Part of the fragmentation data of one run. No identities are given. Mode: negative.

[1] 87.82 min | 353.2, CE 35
184.1, 3%
259.2, 14%
277.1, 4%
309.3, 4%
335.2, 100%
336.2, 3%
337.4, 14%

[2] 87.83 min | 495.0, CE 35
431.0, 100%
456.3, 14%
458.3, 16%
476.6, 4%
477.6, 6%

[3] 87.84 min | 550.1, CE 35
201.8, 6%
220.0, 78%
237.9, 6%
322.1, 4%
370.0, 4%
373.4, 3%
429.4, 4%
454.3, 100%
477.4, 6%
489.6, 4%
492.4, 4%
493.8, 4%
499.5, 6%
504.0, 6%
514.3, 25%
531.4, 25%
532.3, 12%
535.3, 3%

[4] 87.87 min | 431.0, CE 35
169.0, 67%
231.0, 18%
247.1, 9%
281.1, 100%
282.7, 11%
311.4, 10%
339.3, 14%
340.4, 17%
342.3, 7%
385.3, 13%
386.3, 7%
387.1, 8%
392.0, 7%
395.3, 35%
399.3, 9%
412.5, 12%
413.3, 52%
415.2, 7%

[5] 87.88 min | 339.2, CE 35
183.0, 22%
184.1, 4%
197.0, 3%
268.5, 4%
271.3, 8%
275.2, 3%
295.1, 6%
321.3, 100%
323.3, 35%
339.4, 3%

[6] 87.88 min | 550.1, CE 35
201.8, 22%
217.9, 6%
219.8, 100%
254.1, 7%
298.3, 6%
454.2, 94%
456.1, 8%
466.5, 6%
481.8, 9%
482.5, 19%
490.4, 6%
504.3, 17%
505.4, 10%
506.5, 10%
514.1, 62%
521.6, 11%
532.2, 32%
535.3, 7%

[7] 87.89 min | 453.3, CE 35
407.3, 100%
434.4, 5%
435.2, 8%
439.2, 5%

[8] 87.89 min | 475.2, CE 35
242.9, 19%
291.4, 24%
315.0, 24%
320.8, 14%
347.3, 62%
372.5, 18%
385.2, 15%
387.3, 26%
391.1, 24%
407.3, 29%
413.2, 39%
421.4, 14%
428.9, 44%
431.3, 81%
444.2, 21%
457.1, 100%
459.4, 30%
475.4, 49%

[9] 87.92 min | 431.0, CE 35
168.9, 58%
230.9, 23%
281.1, 100%
341.3, 20%
345.3, 13%
362.9, 20%
375.1, 15%
385.0, 13%
386.2, 16%
387.1, 33%
390.9, 13%
394.4, 28%
395.3, 17%
399.4, 18%
412.2, 32%
413.1, 31%
427.3, 13%
431.2, 31%

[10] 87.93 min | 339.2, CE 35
183.0, 33%
184.0, 10%
197.0, 3%
245.3, 4%
269.3, 4%
271.2, 11%
275.3, 6%
311.1, 3%
321.2, 100%
322.1, 3%
323.3, 26%
339.6, 3%

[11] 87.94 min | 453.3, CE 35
407.4, 100%
417.4, 4%
435.2, 12%
439.2, 5%

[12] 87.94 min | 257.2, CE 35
93.0, 11%
163.0, 4%
169.2, 6%
195.4, 6%
197.2, 7%
202.9, 5%
211.3, 35%
213.2, 35%
221.1, 8%
225.2, 5%
229.1, 3%
239.2, 100%
241.2, 12%

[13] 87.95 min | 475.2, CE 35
291.7, 10%
349.1, 11%
382.1, 16%
387.3, 39%
403.3, 27%
407.4, 31%
411.2, 12%
415.6, 11%
417.1, 25%
419.3, 12%
428.9, 33%
430.3, 15%
431.5, 35%
433.3, 13%
440.2, 12%
457.2, 100%
458.0, 15%
460.5, 16%

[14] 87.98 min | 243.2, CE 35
72.9, 4%
94.9, 12%
155.1, 9%
181.2, 21%
183.2, 9%
185.0, 6%
197.3, 82%
199.2, 99%
201.3, 5%
203.0, 21%
207.3, 6%
207.9, 6%
211.0, 6%
215.3, 17%
221.2, 6%
225.1, 100%
225.8, 36%
228.7, 4%

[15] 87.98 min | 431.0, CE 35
168.9, 36%
256.9, 6%
275.2, 6%
281.1, 100%
283.1, 18%
313.9, 7%
340.4, 9%
341.1, 11%
384.1, 6%
385.2, 9%
387.1, 28%
389.6, 10%
395.6, 13%
402.6, 9%
412.3, 12%
413.2, 50%
414.3, 8%
415.3, 6%

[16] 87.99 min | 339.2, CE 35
183.0, 24%
271.2, 4%
295.2, 6%
319.2, 4%
321.2, 100%
323.3, 47%

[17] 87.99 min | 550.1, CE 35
201.8, 19%
219.8, 65%
454.2, 100%
503.4, 4%
504.7, 9%
505.4, 4%
506.1, 4%
514.2, 40%
531.6, 13%
532.4, 6%
535.0, 12%

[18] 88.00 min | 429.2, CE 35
281.0, 23%
302.4, 22%
323.7, 24%
325.4, 54%
339.5, 64%
341.3, 100%
357.5, 18%
367.4, 28%
369.2, 66%
375.5, 39%
383.2, 89%
384.9, 76%
391.1, 26%
392.2, 22%
393.0, 69%
411.0, 65%
411.7, 69%
413.1, 21%

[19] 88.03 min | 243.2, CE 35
127.7, 3%
131.0, 4%
157.4, 5%
171.2, 7%
179.1, 4%
181.0, 17%
183.0, 7%
185.0, 5%
188.1, 4%
197.2, 61%
199.2, 47%
202.9, 27%
206.9, 27%
211.1, 10%
215.2, 13%
225.0, 100%
225.9, 57%
227.0, 16%

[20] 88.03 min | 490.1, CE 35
454.3, 100%
471.9, 6%

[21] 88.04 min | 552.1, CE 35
201.9, 9%
203.8, 8%
220.0, 25%
221.1, 15%
221.8, 71%
455.4, 41%
456.3, 100%
469.2, 5%
479.5, 8%
505.6, 23%
506.3, 5%
507.3, 12%
514.2, 10%
515.1, 9%
516.2, 32%
533.5, 15%
534.4, 16%
543.2, 9%

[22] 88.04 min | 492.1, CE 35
178.9, 3%
267.1, 4%
300.9, 3%
343.2, 4%
404.5, 5%
446.3, 7%
447.8, 7%
449.1, 4%
454.3, 41%
455.5, 13%
456.3, 100%
457.3, 3%
473.6, 5%
474.3, 8%
475.2, 10%

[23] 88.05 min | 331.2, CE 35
235.2, 6%
251.3, 13%
261.2, 4%
268.2, 11%
269.2, 4%
271.8, 5%
277.1, 3%
285.1, 3%
287.2, 5%
295.4, 10%
313.2, 100%

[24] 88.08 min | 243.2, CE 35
93.0, 19%
121.1, 9%
155.2, 10%
165.2, 10%
169.1, 11%
173.0, 15%
175.1, 12%
181.2, 18%
183.1, 25%
185.1, 11%
197.3, 97%
199.2, 40%
206.9, 18%
213.3, 12%
223.4, 14%
225.1, 100%
225.7, 31%
227.0, 28%

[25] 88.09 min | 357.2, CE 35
187.0, 3%
215.2, 3%
229.1, 3%
257.2, 5%
285.3, 8%
297.3, 4%
299.2, 5%
313.1, 5%
315.3, 4%
323.4, 10%
339.2, 100%
341.3, 19%

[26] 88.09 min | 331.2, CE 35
235.1, 6%
251.2, 5%
253.1, 9%
268.5, 21%
285.0, 7%
287.8, 3%
288.9, 3%
313.2, 100%
314.0, 7%

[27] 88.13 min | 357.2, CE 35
185.2, 3%
187.2, 4%
215.1, 4%
263.4, 4%
285.2, 9%
287.2, 4%
297.3, 4%
299.3, 8%
315.3, 3%
323.3, 10%
339.3, 100%
341.3, 18%

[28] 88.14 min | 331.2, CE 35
197.2, 5%
251.3, 15%
268.0, 4%
269.0, 10%
285.2, 10%
287.1, 10%
293.0, 3%
295.1, 19%
304.2, 5%
313.3, 100%

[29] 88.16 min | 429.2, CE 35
158.9, 29%
230.9, 17%
321.2, 17%
325.6, 17%
336.2, 24%
339.2, 72%
341.2, 100%
343.1, 16%
355.5, 30%
369.1, 28%
383.2, 18%
384.1, 16%
385.1, 22%
386.0, 19%
393.3, 32%
410.2, 15%
411.1, 53%
413.4, 21%

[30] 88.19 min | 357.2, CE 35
171.1, 6%
201.2, 5%
215.2, 4%
263.4, 4%
271.3, 5%
285.4, 4%
297.4, 5%
299.3, 5%
311.2, 4%
313.3, 7%
315.4, 4%
323.2, 6%
325.2, 3%
339.3, 100%
341.4, 16%

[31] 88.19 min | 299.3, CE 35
130.0, 3%
143.0, 5%
171.1, 4%
185.1, 7%
199.2, 5%
237.2, 15%
239.3, 10%
253.3, 29%
254.6, 12%
255.5, 14%
256.2, 10%
261.9, 23%
263.2, 32%
263.9, 33%
271.8, 4%
280.5, 15%
281.2, 100%
283.1, 22%

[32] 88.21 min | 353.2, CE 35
259.2, 11%
285.1, 4%
309.3, 5%
335.3, 100%
336.3, 5%
337.3, 15%

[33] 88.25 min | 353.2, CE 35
183.1, 4%
259.2, 8%
291.3, 3%
317.1, 3%
335.2, 100%
337.3, 18%

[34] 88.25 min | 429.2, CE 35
179.0, 16%
299.5, 23%
323.3, 18%
325.5, 12%
339.4, 100%
341.3, 22%
345.1, 27%
351.4, 10%
355.2, 9%
357.3, 29%
371.5, 11%
383.3, 14%
385.5, 37%
393.3, 13%
400.4, 18%
401.7, 14%
411.1, 95%
414.2, 17%

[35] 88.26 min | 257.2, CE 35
74.9, 7%
153.1, 4%
183.2, 3%
195.0, 3%
199.2, 4%
211.3, 57%
213.1, 29%
220.9, 12%
221.6, 6%
227.5, 4%
229.1, 5%
237.1, 4%
239.2, 100%
240.0, 4%
241.2, 28%

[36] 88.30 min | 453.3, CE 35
200.9, 4%
367.1, 3%
406.7, 8%
407.4, 100%
435.0, 7%

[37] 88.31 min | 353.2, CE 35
241.3, 5%
259.4, 13%
291.5, 5%
309.4, 6%
317.4, 5%
335.3, 100%
336.1, 3%
337.3, 24%

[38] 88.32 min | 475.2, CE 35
152.9, 18%
223.1, 13%
253.2, 8%
333.2, 11%
345.1, 8%
391.2, 7%
403.1, 12%
407.0, 13%
417.2, 7%
421.1, 30%
428.8, 11%
430.3, 13%
431.3, 60%
432.1, 21%
437.5, 10%
439.5, 16%
447.4, 7%
457.2, 100%

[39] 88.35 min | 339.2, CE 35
183.0, 35%
184.1, 4%
196.9, 3%
245.4, 4%
271.3, 4%
277.5, 4%
285.3, 4%
295.1, 11%
321.3, 100%
323.3, 51%

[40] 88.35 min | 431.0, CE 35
159.0, 23%
169.0, 14%
234.0, 17%
242.9, 22%
281.1, 100%
283.3, 23%
301.1, 15%
339.4, 16%
340.3, 14%
342.3, 15%
356.5, 17%
385.2, 16%
386.5, 46%
387.5, 59%
399.1, 22%
412.3, 19%
413.3, 71%
415.9, 15%

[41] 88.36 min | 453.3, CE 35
200.9, 5%
407.3, 100%
409.3, 7%
435.3, 6%

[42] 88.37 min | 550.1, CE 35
201.9, 12%
219.9, 56%
268.2, 8%
352.3, 6%
353.4, 5%
452.7, 10%
454.4, 100%
466.3, 7%
492.9, 7%
496.7, 10%
504.2, 10%
505.7, 8%
506.5, 6%
512.7, 8%
514.2, 50%
531.5, 19%
532.5, 6%
533.2, 5%

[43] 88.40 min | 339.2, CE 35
183.0, 28%
184.0, 4%
197.1, 4%
271.3, 10%
285.1, 3%
295.2, 11%
321.2, 100%
322.2, 7%
323.3, 41%
339.5, 4%

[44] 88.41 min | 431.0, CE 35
169.0, 83%
231.1, 14%
281.1, 100%
296.5, 17%
323.4, 35%
339.2, 28%
341.6, 20%
369.3, 26%
381.3, 18%
385.4, 16%
387.4, 35%
395.0, 14%
399.3, 19%
412.4, 32%
413.2, 91%
414.2, 15%
415.2, 13%
424.9, 14%

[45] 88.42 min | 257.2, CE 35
93.0, 5%
126.9, 3%
195.2, 6%
211.3, 35%
213.1, 16%
221.1, 14%
227.3, 5%
237.2, 4%
239.2, 100%
241.1, 13%

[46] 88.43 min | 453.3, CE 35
200.9, 5%
407.4, 100%
435.1, 9%

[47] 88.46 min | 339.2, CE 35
170.0, 4%
182.9, 32%
184.0, 5%
197.1, 4%
271.3, 6%
295.2, 6%
321.2, 100%
322.0, 6%
323.3, 47%

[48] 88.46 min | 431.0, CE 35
169.0, 43%
257.3, 15%
281.0, 56%
283.1, 22%
339.1, 44%
340.4, 20%
351.2, 15%
358.2, 16%
359.0, 34%
369.1, 15%
381.1, 23%
384.2, 15%
387.0, 66%
394.2, 23%
411.9, 40%
413.1, 100%
414.2, 36%
416.6, 17%

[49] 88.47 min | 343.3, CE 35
144.9, 3%
281.0, 8%
283.4, 4%
299.2, 11%
301.0, 3%
311.4, 12%
313.0, 5%
325.3, 100%
327.3, 13%

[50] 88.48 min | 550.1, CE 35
201.9, 14%
219.9, 55%
268.1, 3%
353.1, 3%
435.4, 10%
454.2, 100%
468.7, 4%
475.3, 6%
481.8, 9%
503.3, 6%
504.3, 7%
505.5, 15%
506.2, 19%
514.1, 30%
532.0, 16%
535.3, 3%

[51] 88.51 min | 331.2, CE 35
112.9, 3%
233.4, 3%
249.6, 8%
251.4, 9%
253.4, 9%
261.0, 5%
268.3, 4%
269.2, 4%
277.2, 6%
287.4, 11%
295.2, 14%
311.2, 4%
312.8, 16%
313.4, 100%
314.3, 8%

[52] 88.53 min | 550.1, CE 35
201.9, 30%
219.8, 100%
294.8, 17%
433.4, 14%
453.7, 25%
454.3, 97%
475.5, 16%
477.4, 29%
490.3, 14%
504.3, 21%
506.5, 23%
511.3, 18%
513.4, 15%
514.2, 39%
518.9, 23%
531.3, 30%
532.3, 24%
534.6, 24%

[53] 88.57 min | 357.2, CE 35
215.2, 4%
243.2, 6%
285.2, 6%
299.3, 3%
301.3, 3%
311.3, 4%
313.1, 4%
315.2, 3%
323.4, 10%
339.2, 100%
341.3, 15%

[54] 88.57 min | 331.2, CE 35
251.3, 9%
253.3, 5%
268.1, 14%
287.1, 4%
295.1, 3%
313.3, 100%
315.5, 3%

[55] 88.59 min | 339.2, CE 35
183.0, 34%
183.9, 3%
271.1, 5%
293.1, 8%
295.3, 14%
311.3, 4%
321.2, 100%
322.1, 7%
323.3, 49%
339.2, 5%

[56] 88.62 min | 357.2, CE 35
201.1, 4%
229.1, 3%
257.2, 4%
271.2, 3%
285.4, 4%
299.3, 5%
313.3, 6%
323.3, 3%
339.3, 100%
341.3, 16%

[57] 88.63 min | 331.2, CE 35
199.2, 3%
251.3, 14%
261.2, 3%
268.3, 8%
269.3, 4%
284.9, 3%
287.2, 10%
295.2, 14%
295.9, 3%
311.4, 4%
313.3, 100%
314.1, 4%

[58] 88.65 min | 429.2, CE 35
147.0, 9%
257.1, 8%
292.9, 11%
323.4, 12%
327.6, 7%
330.6, 7%
338.0, 12%
339.2, 70%
341.3, 23%
343.2, 17%
355.3, 10%
360.5, 8%
382.5, 10%
385.1, 22%
385.8, 6%
391.3, 7%
400.3, 11%
411.2, 100%

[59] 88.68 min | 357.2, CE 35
187.1, 3%
243.2, 4%
257.2, 4%
263.4, 4%
285.3, 3%
299.3, 4%
321.4, 4%
323.4, 6%
339.3, 100%
341.3, 18%

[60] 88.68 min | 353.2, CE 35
259.3, 9%
307.0, 3%
309.4, 5%
316.1, 5%
317.3, 4%
335.3, 100%
336.6, 4%
337.4, 10%

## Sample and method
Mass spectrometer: LTQ-FT (Thermo Fisher Scientific)
Sample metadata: blank or medium control
Data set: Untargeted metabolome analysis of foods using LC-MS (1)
